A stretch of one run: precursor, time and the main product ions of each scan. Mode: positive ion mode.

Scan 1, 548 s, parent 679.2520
- 677.4557 4
- 676.4973 1
- 676.4504 1
- 676.3846 1
- 540.5264 1
- 539.5196 7
- 538.5207 19
- 367.1406 4
- 366.1389 24
- 366.0846 1
- 365.1347 100
- 365.0416 1
- 339.1116 2
- 338.1086 11
- 337.1049 49
- 337.0333 1
- 312.2906 2
- 175.1303 2
- 157.1203 2
- 117.0878 2
- 115.0761 2
- 108.0816 1
- 99.0807 2
- 87.0452 2

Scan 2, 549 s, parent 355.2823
- 355.2809 60
- 314.3348 7
- 313.3323 20
- 312.3260 100
- 176.9708 6

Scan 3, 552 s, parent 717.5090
- 715.5210 18
- 680.4603 16
- 679.4625 44
- 677.4388 10
- 622.4172 21
- 621.4150 42
- 619.4029 11
- 564.3762 15
- 563.3726 34
- 554.4778 12
- 506.3356 12
- 505.3351 55
- 496.3340 9
- 448.2945 15
- 447.2902 79
- 445.2787 10
- 429.2845 10
- 390.2538 11
- 389.2487 76
- 371.2364 13
- 331.2139 13
- 313.1938 14
- 291.2128 15
- 255.1552 17
- 233.1736 48
- 186.1223 24
- 184.0710 48
- 176.1374 10
- 175.1327 81
- 157.1214 36
- 117.0910 100
- 115.0741 21
- 108.0857 14
- 101.0942 9
- 99.0802 20
- 87.0430 12

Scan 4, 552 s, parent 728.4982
- 728.4996 100
- 726.8412 1
- 726.5061 3
- 726.1662 5
- 725.9701 1
- 725.8342 6
- 725.4935 5
- 724.9725 3
- 680.4656 1
- 679.4595 3
- 622.4213 1
- 621.4170 2
- 563.3755 3
- 505.3305 4
- 448.2969 1
- 447.2910 4
- 390.2524 1
- 389.2502 5
- 387.2347 1
- 371.2403 2
- 331.2088 2
- 313.1984 1
- 244.1675 1
- 233.1716 2
- 215.1454 1
- 186.1239 2
- 184.0711 1
- 175.1332 3
- 157.1198 1
- 157.1011 1
- 117.0902 4
- 99.0793 1
- 81.0307 1

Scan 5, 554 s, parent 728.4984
- 728.4998 100
- 726.5071 2
- 726.1678 4
- 725.8329 5
- 725.4993 5
- 725.4006 1
- 724.9716 2
- 680.4669 1
- 679.4608 3
- 622.4199 1
- 621.4182 2
- 564.3800 1
- 563.3763 3
- 506.3395 1
- 505.3341 4
- 503.3202 1
- 448.2905 1
- 447.2913 6
- 390.2523 1
- 389.2510 4
- 337.1059 1
- 331.2063 1
- 313.1949 2
- 291.2125 1
- 273.1823 1
- 255.1532 1
- 233.1742 1
- 215.1439 1
- 186.1230 2
- 175.1323 3
- 157.1212 1
- 157.1033 1
- 117.0906 5
- 115.0747 1
- 87.0445 1
- 81.0310 1

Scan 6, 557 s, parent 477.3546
- 477.3559 100
- 475.4207 3
- 475.3747 5
- 419.2572 4
- 418.2607 16
- 363.2000 10
- 362.1945 62
- 361.1917 27
- 307.1356 4
- 306.1313 30
- 305.1284 18
- 250.0686 7
- 249.0647 9

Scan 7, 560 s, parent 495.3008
- 495.2993 100
- 493.3803 6
- 492.3534 5
- 235.1328 4
- 184.0731 7

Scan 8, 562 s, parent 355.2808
- 355.2802 100
- 353.3690 6
- 338.3387 13

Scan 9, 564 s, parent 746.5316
- 738.5043 11
- 737.4962 23
- 680.4602 14
- 679.4587 43
- 622.4218 16
- 621.4179 44
- 564.3765 21
- 563.3771 49
- 561.3615 10
- 506.3411 15
- 505.3344 55
- 503.3220 8
- 487.3232 12
- 448.2993 21
- 447.2913 85
- 429.3734 9
- 390.2529 12
- 389.2488 64
- 371.2412 12
- 367.2708 10
- 331.2097 22
- 313.1990 14
- 291.2159 11
- 255.1554 11
- 233.1727 51
- 215.1501 9
- 186.1239 23
- 175.1323 67
- 157.1223 31
- 157.1029 21
- 137.1069 11
- 117.0905 100
- 115.0749 30
- 108.0858 12
- 99.0795 15
- 81.0313 10

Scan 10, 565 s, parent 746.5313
- 738.5089 12
- 737.5037 26
- 680.4640 16
- 679.4603 37
- 622.4221 18
- 621.4187 49
- 564.3780 15
- 563.3784 52
- 506.3367 14
- 505.3335 59
- 503.3182 12
- 487.3239 8
- 448.2938 13
- 447.2926 67
- 445.2827 11
- 429.2791 9
- 390.2487 11
- 389.2498 64
- 387.2331 8
- 331.2091 21
- 313.1962 25
- 291.2161 11
- 255.1601 8
- 233.1738 38
- 186.1234 22
- 175.1329 71
- 157.1219 26
- 157.1028 21
- 137.1064 11
- 118.0938 9
- 117.0911 100
- 115.0743 24
- 108.0858 22
- 99.0800 22
- 87.0447 12
- 81.0316 8

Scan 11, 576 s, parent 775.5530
- 738.5070 18
- 737.5017 33
- 680.4631 17
- 679.4590 44
- 622.4255 18
- 621.4196 53
- 619.4078 9
- 564.3796 18
- 563.3765 56
- 561.3593 13
- 506.3399 17
- 505.3345 57
- 503.3172 11
- 448.2953 15
- 447.2927 76
- 445.2739 8
- 390.2553 16
- 389.2492 59
- 387.2348 8
- 371.2371 17
- 331.2085 22
- 313.1983 25
- 291.2133 10
- 233.1740 38
- 215.1457 9
- 186.1241 25
- 175.1323 74
- 157.1205 35
- 157.1033 30
- 137.1072 9
- 117.0907 100
- 115.0749 21
- 108.0840 11
- 99.0806 24
- 87.0445 12
- 81.0313 8

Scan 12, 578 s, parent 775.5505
- 738.5060 15
- 737.5046 41
- 680.4632 16
- 679.4600 49
- 622.4233 29
- 621.4185 53
- 619.4060 11
- 564.3800 20
- 563.3765 59
- 561.3590 10
- 506.3372 18
- 505.3337 69
- 503.3193 15
- 448.2948 25
- 447.2937 88
- 445.2788 11
- 429.2776 10
- 390.2562 15
- 389.2511 71
- 371.2409 14
- 331.2093 22
- 313.1981 21
- 291.2176 12
- 233.1739 54
- 215.1609 10
- 215.1437 13
- 186.1234 25
- 175.1324 78
- 157.1205 32
- 157.1028 30
- 137.1061 14
- 117.0906 100
- 115.0748 39
- 108.0848 16
- 99.0804 26
- 87.0440 15

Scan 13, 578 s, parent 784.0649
- 780.4478 11
- 738.5054 24
- 737.5014 51
- 680.4683 23
- 679.4620 67
- 623.4174 11
- 622.4198 27
- 621.4194 79
- 619.3994 14
- 564.3804 30
- 563.3777 74
- 561.3618 15
- 506.3399 17
- 505.3335 75
- 448.2963 28
- 447.2904 89
- 390.2548 21
- 389.2493 82
- 371.2395 23
- 331.2068 26
- 313.1964 29
- 291.2175 15
- 273.1900 12
- 233.1742 40
- 215.1454 28
- 186.1224 51
- 184.0729 15
- 175.1324 95
- 157.1206 55
- 157.1041 49
- 117.0909 100
- 115.0755 45
- 108.0865 14
- 99.0799 32
- 87.0442 21
- 81.0319 19

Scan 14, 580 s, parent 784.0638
- 738.5062 9
- 737.5042 22
- 680.4657 15
- 679.4640 33
- 622.4268 12
- 621.4171 33
- 619.3998 12
- 565.3813 8
- 564.3808 15
- 563.3752 52
- 506.3381 13
- 505.3365 44
- 503.3224 9
- 448.2965 17
- 447.2937 63
- 429.2831 12
- 390.2556 10
- 389.2512 56
- 332.2134 9
- 331.2095 13
- 313.1958 19
- 291.2150 13
- 244.1675 9
- 233.1740 31
- 215.1462 9
- 186.1245 20
- 175.1324 50
- 173.1187 8
- 157.1201 33
- 137.1052 11
- 117.0909 100
- 115.0751 23
- 108.0859 11
- 99.0795 19
- 87.0438 13
- 81.0305 9

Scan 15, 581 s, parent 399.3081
- 399.3067 100
- 397.4593 11
- 396.4540 16
- 163.0745 5
- 138.0659 5
- 125.0948 5

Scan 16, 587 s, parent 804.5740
- 802.8948 32
- 796.5446 12
- 795.5447 35
- 738.5056 21
- 737.5026 42
- 680.4639 22
- 679.4594 55
- 622.4160 16
- 621.4181 64
- 619.3982 11
- 564.3807 30
- 563.3769 73
- 506.3370 16
- 505.3354 91
- 487.3270 13
- 448.2940 29
- 447.2928 100
- 429.2811 17
- 390.2545 15
- 389.2501 75
- 371.2445 15
- 367.2691 12
- 355.0312 19
- 331.2080 27
- 313.1983 27
- 291.2167 14
- 233.1738 64
- 186.1241 51
- 175.1324 88
- 157.1209 45
- 137.1071 18
- 117.0907 99
- 115.0753 44
- 108.0850 23
- 99.0803 22
- 87.0433 24

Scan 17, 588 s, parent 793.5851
- 791.5812 5
- 583.3946 7
- 554.3665 7
- 525.8592 5
- 525.3559 5
- 496.3296 13
- 467.8060 8
- 447.2883 5
- 438.2914 6
- 425.3108 10
- 409.2671 5
- 389.2523 5
- 367.2680 20
- 349.2609 6
- 309.2250 7
- 291.2142 10
- 262.1965 5
- 251.1852 9
- 233.1750 45
- 204.1557 15
- 195.1486 7
- 186.1248 11
- 176.1367 7
- 175.1325 100
- 166.1258 15
- 159.1352 8
- 158.1225 6
- 157.1214 44
- 137.1066 30
- 118.0948 7
- 117.0910 92
- 115.0743 36
- 108.0859 64
- 101.0963 9
- 99.0798 36
- 87.0440 39

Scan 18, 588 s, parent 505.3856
- 505.3881 100
- 503.4121 9
- 503.3282 7
- 280.2638 12
- 263.2534 6
- 262.2527 94
- 145.1013 6
- 119.0844 6

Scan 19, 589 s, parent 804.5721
- 795.5456 26
- 738.5043 20
- 737.5031 37
- 680.4646 19
- 679.4601 52
- 622.4204 16
- 621.4171 58
- 564.3799 18
- 563.3759 61
- 506.3380 25
- 505.3347 65
- 503.3194 14
- 448.2915 18
- 447.2916 72
- 445.2784 13
- 429.2791 12
- 390.2563 13
- 389.2501 76
- 371.2391 17
- 331.2094 24
- 313.1968 24
- 291.2159 13
- 244.1647 11
- 233.1741 40
- 215.1631 12
- 197.1133 11
- 186.1233 28
- 175.1323 78
- 157.1204 32
- 157.1035 33
- 117.0903 100
- 115.0750 25
- 108.0865 17
- 99.0799 26
- 87.0445 15
- 81.0319 14

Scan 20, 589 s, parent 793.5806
- 496.8329 4
- 496.3268 5
- 483.3593 5
- 467.8091 4
- 467.3081 4
- 438.2916 5
- 425.3118 8
- 409.2696 4
- 389.2492 5
- 367.2689 11
- 349.2553 4
- 309.2291 6
- 291.2179 10
- 251.1841 5
- 234.1747 7
- 233.1726 39
- 231.1571 4
- 204.1530 8
- 186.1237 5
- 176.1358 10
- 175.1325 70
- 166.1269 13
- 159.1367 5
- 158.1252 6
- 157.1224 30
- 137.1066 28
- 118.0943 6
- 117.0905 100
- 115.0742 43
- 108.0861 50
- 101.0960 4
- 99.0799 23
- 97.0631 5
- 87.0443 22
- 79.0634 4
- 59.0526 4

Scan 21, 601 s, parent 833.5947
- 796.5472 15
- 795.5479 27
- 738.5028 17
- 737.4967 33
- 680.4609 17
- 679.4621 52
- 622.4242 29
- 621.4184 54
- 619.3995 12
- 564.3824 22
- 563.3796 51
- 506.3385 20
- 505.3328 74
- 503.3159 16
- 448.2926 21
- 447.2915 92
- 445.2800 14
- 390.2568 12
- 389.2510 63
- 371.2415 18
- 331.2108 20
- 313.1995 23
- 291.2143 18
- 233.1745 64
- 215.1436 18
- 186.1234 35
- 175.1319 95
- 166.1264 15
- 159.1391 15
- 157.1202 50
- 137.1052 12
- 118.0949 13
- 117.0908 100
- 115.0750 34
- 108.0847 26
- 99.0799 32

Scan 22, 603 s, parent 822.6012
- 484.3577 5
- 483.3536 5
- 426.3159 4
- 425.3087 10
- 368.2719 5
- 367.2690 12
- 349.2580 6
- 309.2244 9
- 291.2179 14
- 262.1965 4
- 234.1784 8
- 233.1741 42
- 231.1572 4
- 215.1647 8
- 204.1549 7
- 195.1485 9
- 176.1354 8
- 175.1323 97
- 173.1169 5
- 166.1280 17
- 159.1366 9
- 158.1242 6
- 157.1224 50
- 137.1069 34
- 118.0948 9
- 117.0906 100
- 116.0783 6
- 115.0745 43
- 108.0852 77
- 101.0953 10
- 99.0801 29
- 97.0652 6
- 87.0445 40
- 81.0712 4
- 79.0655 7
- 59.0506 4

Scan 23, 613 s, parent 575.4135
- 575.4189 100
- 573.4099 9
- 564.3767 9
- 563.3710 13
- 545.3586 6
- 506.3343 5
- 505.3385 21
- 503.3248 5
- 448.2962 8
- 447.2929 28
- 389.2489 24
- 331.2103 9
- 329.1900 5
- 316.2863 6
- 313.1976 8
- 289.1810 5
- 256.2646 6
- 233.1740 17
- 215.1303 5
- 195.1465 7
- 186.1246 5
- 175.1331 35
- 166.1230 7
- 157.1211 17
- 157.1039 11
- 137.1061 18
- 123.1143 6
- 117.0900 50
- 115.0751 20
- 109.0894 7
- 108.0834 18
- 99.0791 18
- 88.0482 5
- 87.0448 17
- 79.0652 8
- 59.0531 5

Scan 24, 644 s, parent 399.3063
- 399.3074 100
- 397.4253 8
- 396.4209 16
- 105.0327 3
- 97.1010 5

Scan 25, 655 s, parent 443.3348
- 443.3328 100
- 441.3167 6
- 389.1694 5
- 315.0929 5
- 259.0440 3

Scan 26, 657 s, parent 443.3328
- 443.3326 100
- 441.3166 4
- 389.1688 8
- 333.1053 5
- 315.0930 7
- 179.0656 5

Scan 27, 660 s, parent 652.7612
- 649.4492 5
- 621.4178 15
- 597.3189 9
- 563.3752 14
- 540.2748 6
- 483.2296 7
- 482.2345 6
- 447.2925 7
- 425.1792 6
- 423.1892 6
- 365.1491 12
- 338.1049 16
- 337.1035 100
- 307.1078 8
- 261.1336 14
- 251.0536 6
- 249.0623 9
- 247.0450 12
- 233.1103 8
- 232.1142 8
- 209.0327 6
- 207.0156 7
- 203.0896 6
- 191.0171 5
- 175.0676 10
- 174.0725 18
- 155.0771 9
- 99.0801 6

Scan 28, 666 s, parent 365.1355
- 365.1357 100
- 243.0968 10

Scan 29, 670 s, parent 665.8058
- 663.4681 59
- 621.4191 91
- 597.3066 26
- 563.3741 38
- 539.2728 25
- 525.3537 28
- 506.3351 52
- 505.3422 32
- 496.3281 25
- 467.3157 49
- 447.2964 77
- 438.7907 36
- 438.2916 34
- 409.7556 33
- 409.2635 37
- 389.2498 48
- 380.2451 59
- 371.2424 39
- 365.1491 41
- 313.2003 30
- 305.0903 26
- 299.1603 26
- 262.1378 25
- 261.1302 37
- 249.0621 42
- 233.1737 43
- 233.1102 37
- 232.1123 59
- 204.0893 25
- 203.0921 61
- 186.1240 55
- 175.1341 76
- 174.0720 70
- 155.0779 70
- 117.0907 100
- 115.0755 30

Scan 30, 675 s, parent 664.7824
- 655.3584 22
- 621.4258 33
- 564.3847 25
- 563.3804 45
- 539.2797 37
- 525.8508 21
- 506.3388 29
- 505.3298 44
- 496.3312 27
- 467.3113 44
- 448.2933 34
- 447.2858 40
- 438.2860 38
- 409.7642 31
- 409.2676 29
- 389.2519 53
- 380.2464 35
- 351.2289 34
- 328.1813 32
- 313.1986 29
- 307.1002 24
- 290.1577 20
- 261.1320 52
- 249.0610 30
- 233.1763 27
- 233.1101 30
- 232.1125 69
- 204.0900 25
- 203.0920 100
- 175.0704 41
- 174.0717 70
- 157.1216 22
- 155.0805 38
- 154.0558 25
- 117.0898 52
- 115.0752 27

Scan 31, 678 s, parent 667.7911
- 667.7914 100
- 622.4222 6
- 621.4194 12
- 597.3151 7
- 563.3790 9
- 552.3314 5
- 539.2693 7
- 505.3354 13
- 496.3319 6
- 496.2756 5
- 481.2311 8
- 467.3085 10
- 447.2904 11
- 440.2092 5
- 438.2891 9
- 423.1863 6
- 409.2677 8
- 389.2509 9
- 380.7505 6
- 380.2477 5
- 365.1419 5
- 307.1042 7
- 262.1311 7
- 261.1329 9
- 249.0592 8
- 233.1123 12
- 232.1137 16
- 209.0301 5
- 204.0916 7
- 203.0921 14
- 175.0706 7
- 174.0708 15
- 157.1222 5
- 155.0780 5
- 117.0900 8
- 99.0798 6

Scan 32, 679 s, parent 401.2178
- 399.3065 100
- 354.6761 8
- 354.1751 9
- 353.6787 29
- 353.1794 23
- 352.6801 65
- 345.1684 10
- 344.6628 7
- 271.1031 6
- 266.0838 7
- 264.1048 9
- 248.0723 10
- 230.0602 7
- 191.1438 10
- 147.1173 8
- 116.9715 6

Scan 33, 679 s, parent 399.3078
- 399.3087 100
- 397.3787 4
- 353.6753 12
- 353.1775 12
- 352.6803 23
- 344.6608 6
- 325.1493 4
- 291.0781 4
- 271.1069 9
- 264.1022 6
- 250.0588 4
- 248.0681 12
- 191.1410 5
- 147.1179 11
- 145.1011 5

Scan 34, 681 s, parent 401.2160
- 399.3068 100
- 354.1776 6
- 353.6795 11
- 353.1811 12
- 352.6768 29
- 278.0765 5
- 271.1002 6
- 264.1001 5
- 248.0720 13
- 191.1441 10
- 147.1167 10

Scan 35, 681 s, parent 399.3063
- 399.3077 100
- 353.6743 7
- 353.1759 6
- 352.6786 21
- 264.1003 5
- 248.0704 6
- 208.0387 4
- 109.1003 4

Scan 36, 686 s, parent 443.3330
- 443.3339 100
- 441.3167 4
- 389.1657 9
- 333.1063 5
- 315.0939 8
- 259.0282 7
- 179.0635 6

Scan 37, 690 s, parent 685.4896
- 680.4683 32
- 679.4628 72
- 622.4142 44
- 621.4174 100
- 583.4017 39
- 563.3677 78
- 525.8496 33
- 525.3602 29
- 505.3344 57
- 496.3286 47
- 467.8090 67
- 467.3069 43
- 448.3002 28
- 447.2900 71
- 438.7917 39
- 438.2918 85
- 409.7687 61
- 409.2682 70
- 389.2478 83
- 380.2452 31
- 351.2244 46
- 313.1915 32
- 290.1584 45
- 261.1356 45
- 249.0617 33
- 244.1701 29
- 232.1138 69
- 204.0894 31
- 203.0924 85
- 186.1239 32
- 175.1314 48
- 174.0701 52
- 155.0784 55
- 117.0914 48
- 99.0794 33
- 81.0284 24

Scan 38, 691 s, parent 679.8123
- 621.4202 22
- 564.3792 10
- 563.3775 18
- 554.3575 6
- 545.3714 5
- 525.3561 6
- 506.3372 11
- 505.3349 18
- 496.8322 9
- 496.3279 20
- 467.8078 10
- 467.3087 20
- 448.3007 8
- 447.2920 18
- 438.7888 6
- 438.2900 14
- 409.7732 5
- 409.2633 16
- 389.2504 21
- 380.2454 15
- 371.2440 7
- 366.1376 31
- 365.1358 100
- 365.0774 6
- 343.2194 6
- 338.1101 9
- 337.1038 58
- 313.1982 8
- 261.1359 6
- 233.1727 9
- 186.1265 12
- 175.1311 10
- 135.1014 6
- 117.0906 18
- 115.0754 7
- 108.0852 6

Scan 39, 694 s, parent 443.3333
- 443.3342 100
- 441.3169 4
- 389.1666 12
- 315.1004 4
- 259.0340 6
- 179.0661 6

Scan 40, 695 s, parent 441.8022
- 389.1683 72
- 315.1030 92
- 259.0340 94
- 115.9628 100
- 72.0823 71

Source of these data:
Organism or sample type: Homo sapiens
Instrument: maXis
Preparation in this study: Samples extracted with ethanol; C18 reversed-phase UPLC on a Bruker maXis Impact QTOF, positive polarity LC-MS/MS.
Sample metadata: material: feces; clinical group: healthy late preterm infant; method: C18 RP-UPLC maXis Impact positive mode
